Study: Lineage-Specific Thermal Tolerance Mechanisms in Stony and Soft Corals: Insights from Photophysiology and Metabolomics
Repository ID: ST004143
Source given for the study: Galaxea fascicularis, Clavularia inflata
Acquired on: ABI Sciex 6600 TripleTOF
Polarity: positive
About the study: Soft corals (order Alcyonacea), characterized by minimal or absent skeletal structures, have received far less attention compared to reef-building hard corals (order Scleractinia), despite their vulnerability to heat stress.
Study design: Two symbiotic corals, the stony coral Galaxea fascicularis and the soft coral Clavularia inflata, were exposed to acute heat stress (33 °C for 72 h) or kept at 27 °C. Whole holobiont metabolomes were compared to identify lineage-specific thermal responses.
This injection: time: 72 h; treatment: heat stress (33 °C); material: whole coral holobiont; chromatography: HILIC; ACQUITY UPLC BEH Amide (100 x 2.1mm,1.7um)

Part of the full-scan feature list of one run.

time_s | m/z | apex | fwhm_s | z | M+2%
388 | 113.060 | 1.2e6 | 56 | - | -
388 | 205.120 | 1.0e6 | 4 | - | -
389 | 411.010 | 1.5e6 | 23 | - | -
389 | 160.104 | 1.2e6 | 42 | - | -
389 | 198.053 | 1.0e6 | 28 | - | -
389 | 289.139 | 8.5e5 | 15 | - | -
392 | 347.145 | 3.9e6 | 3 | 1 | -
393 | 297.185 | 7.9e6 | 3 | 1 | -
393 | 315.195 | 3.6e6 | 3 | - | -
393 | 397.199 | 3.3e6 | 3 | 1 | -
393 | 299.201 | 1.8e6 | 3 | - | -
393 | 413.172 | 1.1e6 | 3 | - | -
393 | 337.178 | 1.0e6 | 3 | - | -
394 | 100.051 | 5.0e6 | 17 | - | -
394 | 174.113 | 3.9e6 | 51 | 1 | -
394 | 158.118 | 2.8e6 | 59 | - | -
394 | 198.079 | 9.9e5 | 5 | - | -
395 | 322.150 | 4.8e6 | 5 | 1 | -
395 | 269.105 | 2.4e6 | 16 | 1 | -
395 | 261.145 | 5.9e6 | 3 | 1 | -
396 | 122.071 | 6.1e6 | 6 | - | -
396 | 192.114 | 2.7e6 | 27 | - | -
397 | 273.145 | 3.4e6 | 3 | - | -
397 | 268.139 | 2.0e6 | 7 | - | -
397 | 250.128 | 1.4e6 | 7 | - | -
397 | 126.078 | 9.4e6 | 13 | - | -
397 | 218.139 | 1.8e6 | 3 | - | -
397 | 251.095 | 1.1e6 | 15 | - | -
398 | 562.374 | 8.8e5 | 8 | - | -
399 | 204.123 | 6.7e6 | 4 | - | -
399 | 144.102 | 4.8e6 | 58 | - | -
399 | 131.129 | 4.6e6 | 28 | - | -
399 | 158.093 | 3.6e6 | 9 | 1 | -
399 | 247.129 | 1.4e6 | 5 | - | -
399 | 98.071 | 7.1e6 | 13 | - | -
399 | 114.103 | 1.1e6 | 27 | - | -
399 | 154.061 | 8.6e5 | 125 | - | -
400 | 201.123 | 1.9e6 | 4 | - | -
400 | 115.087 | 1.6e6 | 6 | - | -
400 | 132.113 | 1.4e6 | 6 | - | -
